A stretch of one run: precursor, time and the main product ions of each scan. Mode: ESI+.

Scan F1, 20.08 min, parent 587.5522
132.9845;55
176.0737;69
190.9432;54
197.0814;52
198.8601;54
199.0653;52
201.1328;57
216.0969;61
224.8970;53
226.0428;67
230.9158;67
250.0370;52
251.0271;58
252.1192;54
261.1312;62
269.2870;58
284.1246;52
305.1394;64
307.2693;58
309.0845;52
331.1629;52
336.1527;71
342.2695;71
367.1902;71
372.2090;60
383.1595;63
393.0209;69
450.8953;54
469.1983;86
498.9643;51
523.2311;57
529.0116;52
531.3277;60
548.9719;82
584.3762;63
587.5485;999

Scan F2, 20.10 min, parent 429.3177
137.1348;35
140.1037;28
158.9679;108
162.0476;28
164.9979;52
166.0899;28
175.0366;58
185.1185;29
222.8677;27
226.9511;29
231.0325;32
232.0293;31
240.0250;24
249.2215;34
253.1453;27
257.0565;30
266.2237;33
282.1591;28
297.1594;26
298.1754;52
301.1804;51
311.2600;27
315.1619;33
315.1808;36
325.2070;32
369.1171;34
369.2264;23
371.1552;25
383.2746;32
384.2159;25
390.9568;29
392.2076;32
409.2921;36
410.2227;27
427.3035;153
429.3182;999

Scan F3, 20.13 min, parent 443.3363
95.0859;36
124.0430;34
131.0094;107
132.9889;51
156.0136;43
163.0760;32
175.0340;43
183.1041;46
184.9552;47
197.0757;42
205.1592;30
223.1081;34
236.0998;37
236.9926;49
240.9693;46
251.0321;151
257.0730;31
305.0537;40
316.1912;37
319.0686;30
333.1483;44
375.2182;96
385.1832;56
400.2333;52
415.2564;32
441.2668;64
441.3177;135
443.3335;999

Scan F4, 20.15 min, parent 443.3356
103.1121;42
113.0714;37
113.1105;54
126.9711;42
131.0013;32
131.0178;51
132.9895;32
149.1104;49
167.1039;42
177.0532;32
184.0712;42
198.9342;35
204.9976;44
224.0347;32
228.1311;32
249.0885;33
251.0360;53
251.1273;46
252.0357;35
252.8731;32
253.1417;39
256.9603;33
274.1115;31
280.0348;38
339.2247;32
341.1921;40
381.2273;31
396.2549;33
397.2482;40
397.2892;42
399.2822;36
441.3165;73
443.3357;999

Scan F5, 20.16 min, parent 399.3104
117.9103;46
135.0057;93
157.1431;45
173.0750;42
203.0712;81
205.0788;55
206.1075;42
209.0735;74
216.9251;50
218.0059;44
236.1223;39
236.9727;41
251.0216;45
252.1802;45
263.1659;43
273.1233;39
291.1656;127
314.1534;53
336.2405;42
337.2219;43
338.1864;65
343.2184;55
353.1436;42
355.2080;56
397.2944;81
399.3076;999

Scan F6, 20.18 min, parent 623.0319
125.9916;49
158.9639;52
175.0313;41
216.9227;175
226.9518;271
247.9286;32
269.9359;36
288.9359;41
290.9267;44
291.9372;33
331.9534;81
333.9481;76
334.9358;47
351.9648;77
352.9475;33
391.9680;35
393.9673;164
413.9797;57
415.9721;121
455.9932;175
457.0004;32
457.9710;80
475.9897;166
477.9857;238
478.9874;76
540.0020;717
541.0104;90
558.0209;161
619.4351;51
620.4550;42
621.4342;91
623.0331;999

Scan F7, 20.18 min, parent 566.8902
95.0842;50
131.0137;50
132.9831;50
158.9627;721
176.0318;46
176.0665;53
200.2063;54
200.9499;48
211.0977;50
226.9520;999
227.9554;115
232.1402;41
267.2660;50
274.0889;67
282.2776;139
283.2828;49
294.9387;67
295.1523;47
304.9862;51
306.2379;54
310.3178;260
311.2935;76
327.3586;41
343.2402;63
357.1494;69
360.1127;45
366.9222;48
378.0952;47
389.2542;80
429.0088;63
430.0081;54
463.3000;44
482.2393;43
548.3644;83
563.3593;55
564.3737;52

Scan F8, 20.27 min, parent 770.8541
158.9647;184
159.9655;16
176.0921;10
176.9710;19
200.9550;21
216.9191;20
226.9508;999
227.9570;66
228.9549;33
251.0257;14
294.9394;67
296.9893;12
298.0394;11
336.9213;13
352.8903;12
362.9265;272
363.9411;12
371.1629;12
376.2233;12
422.2293;14
428.9937;14
430.9143;146
431.9105;24
498.8860;16
533.8428;13
566.8828;10

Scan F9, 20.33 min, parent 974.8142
158.9643;124
175.0723;16
216.9169;22
226.9520;999
239.0952;14
251.0307;32
267.0109;25
294.9383;151
336.9260;21
344.8677;15
347.0244;18
352.8926;20
362.9250;569
363.9266;53
364.9338;17
377.2501;19
378.9076;27
430.8440;14
430.9123;563
431.9167;61
432.9247;20
436.8551;14
439.1362;21
498.9023;196
500.9529;25
522.9662;17
530.8679;15
566.8843;159
568.8893;16
587.1332;15
634.8746;112
635.8761;14
702.8762;50
703.8757;24
770.8533;23
974.8059;18

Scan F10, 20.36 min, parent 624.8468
158.9650;59
216.9236;68
218.9188;13
226.9510;122
232.9186;11
247.9363;11
331.9515;12
352.8957;14
354.9478;13
393.9603;15
413.9743;26
415.9733;24
455.9911;18
457.9868;14
475.9984;30
477.9886;67
540.0056;131
541.0074;24
558.0203;39
622.0285;999
623.0311;136

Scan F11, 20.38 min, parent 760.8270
158.9618;109
162.9953;22
200.9459;30
216.9228;397
218.9208;90
226.9511;999
233.1228;21
242.9301;26
251.0331;33
284.9145;37
292.9681;37
319.0662;23
336.9279;32
346.0410;27
352.8976;187
353.0125;26
354.8969;85
362.9197;65
377.2462;21
389.4037;28
418.8144;20
420.8862;89
422.8874;24
430.9135;49
446.9569;24
462.8920;31
488.8869;37
491.0413;23
509.0472;21
556.8524;26
614.8052;23
615.4697;25
691.5124;52
698.7593;23
748.5034;26
757.4577;22

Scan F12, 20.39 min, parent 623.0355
125.9907;40
158.9627;284
216.9215;265
226.9504;412
227.9461;44
247.9279;100
254.9347;45
269.9409;54
287.9425;85
289.9414;40
291.9377;46
294.9441;44
331.9505;100
333.9532;46
349.9695;48
352.8950;90
353.9487;84
373.9776;46
393.9687;283
394.9739;88
395.9530;60
411.9950;50
413.9788;163
415.9729;128
416.9606;50
455.9839;236
456.9981;40
457.9758;47
475.9915;190
477.9919;325
478.9732;63
494.0121;73
540.0069;865
541.0064;66
558.0184;234
623.0297;999

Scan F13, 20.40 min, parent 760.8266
130.9732;33
134.0168;40
156.9865;31
158.9659;211
175.0436;33
200.9496;97
215.0001;39
216.9239;380
218.9202;119
226.9528;999
227.9599;75
232.9057;41
251.0314;47
252.0471;37
284.9133;63
295.0428;34
316.8643;35
322.9544;59
336.9277;41
352.8970;315
353.8992;33
354.0604;35
354.8972;80
355.0724;38
362.9386;74
367.1436;35
420.8852;137
422.8833;78
430.9233;46
431.9075;39
487.2479;44
490.8630;51
556.8581;46
558.9231;35
646.7003;35
691.4885;34

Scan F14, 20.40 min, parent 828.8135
96.9214;34
140.0727;60
158.9665;76
200.9562;46
206.8750;31
216.9250;308
226.9529;999
228.9538;54
232.8940;50
282.1633;40
286.9153;34
292.0016;30
294.9368;75
297.1902;31
352.9009;302
354.8991;69
354.9733;38
362.9291;250
368.9851;31
377.2468;47
404.9158;36
420.8930;275
422.8798;96
430.9221;83
448.9223;38
478.8690;35
488.8728;63
492.9365;32
540.8795;58
558.8647;35
565.3061;36
632.9459;32
643.8894;30
691.5308;31
700.8858;32
763.3489;31

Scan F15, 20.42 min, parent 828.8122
140.0697;46
158.9635;97
176.9392;41
190.9287;30
200.9565;53
203.1001;31
216.9232;207
218.9216;157
226.9503;999
227.9564;39
251.0399;30
259.0132;34
276.8723;32
284.9117;60
294.9427;82
298.0233;57
335.1819;30
336.9365;53
352.8954;286
354.8976;94
362.9262;189
380.0175;31
420.8939;176
422.8777;95
430.9128;66
447.9085;31
475.9228;33
488.8793;68
498.9027;31
556.8633;52
556.9549;40
569.0180;39
629.8210;35
630.9147;31
692.8207;47
783.4727;38

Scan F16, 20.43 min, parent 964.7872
140.0735;168
148.9886;75
174.9448;62
176.9746;57
200.9537;95
216.9248;279
218.9203;75
226.9532;999
227.9623;87
244.9641;55
251.0323;63
263.0202;63
294.9331;87
323.2152;57
352.8986;245
354.8985;185
362.9258;153
418.9467;61
420.8862;433
422.8759;89
430.9152;259
436.8482;62
446.8927;58
450.9015;57
488.8708;119
498.9118;64
505.0801;61
517.9631;63
556.8439;127
566.8867;90
594.9344;81
622.9100;65
634.8741;59
742.9244;59
763.5051;59
896.7786;57

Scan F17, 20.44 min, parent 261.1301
115.0043;64
115.0662;68
148.1069;52
176.1126;48
185.1019;54
194.0833;72
202.1292;75
261.1328;999

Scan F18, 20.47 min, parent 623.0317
125.9893;40
158.9649;61
216.9241;61
226.9499;96
245.9339;68
248.9796;48
269.9386;71
287.9420;52
289.9417;57
290.9268;109
311.9521;44
329.9556;65
331.9496;138
349.9694;36
351.9571;71
352.9508;45
353.9595;105
371.9698;40
373.9648;80
391.9737;39
393.9700;264
395.9744;47
413.9778;145
415.9749;124
455.9886;250
457.9811;59
475.9936;289
477.9907;427
478.9842;63
494.0097;37
540.0051;873
541.0125;136
542.0078;34
558.0161;374
559.0252;41
623.0350;999

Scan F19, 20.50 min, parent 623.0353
125.9919;33
245.9409;43
247.9343;39
269.9391;40
274.9355;36
287.9466;44
289.9431;66
290.9290;41
309.9527;35
311.9494;53
329.9596;41
331.9539;141
349.9688;34
351.9588;90
352.9481;39
353.9543;60
373.9651;47
393.9711;210
395.9683;47
413.9768;174
414.9666;36
415.9727;134
416.9569;34
455.9844;202
457.9842;51
475.9938;214
477.9888;402
478.9903;47
494.0071;44
540.0067;984
541.0104;105
558.0153;315
559.0279;35
623.0330;999

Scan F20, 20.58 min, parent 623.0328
125.9916;40
247.9319;40
269.9346;48
274.9340;39
287.9474;52
289.9451;44
331.9543;113
333.9509;35
351.9599;92
353.9528;35
373.9645;40
391.9724;41
393.9717;226
395.9643;54
413.9766;137
415.9702;111
455.9871;187
457.9843;52
475.9938;193
477.9882;374
478.9935;51
540.0052;911
541.0114;110
558.0187;336
623.0320;999

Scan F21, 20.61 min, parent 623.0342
269.9359;59
287.9471;44
289.9418;87
290.9252;57
311.9474;37
331.9518;127
333.9503;38
351.9581;70
353.9578;44
393.9711;202
413.9781;126
415.9737;124
455.9882;183
457.9860;54
475.9931;210
477.9887;335
478.9916;38
540.0060;918
541.0108;108
558.0149;307
559.0232;44
623.0323;999

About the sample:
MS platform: maXis
Study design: Bacterial isolates cultured from the skin of Panamanian rocket frogs were extracted and profiled by LC-MS/MS to map metabolites onto a 3D frog model. Isolates come from dorsal and ventral body regions of four frogs. Controls include an R2A medium blank and pure compounds.
Sample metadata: run type: standard; material: tetrodotoxin
Study: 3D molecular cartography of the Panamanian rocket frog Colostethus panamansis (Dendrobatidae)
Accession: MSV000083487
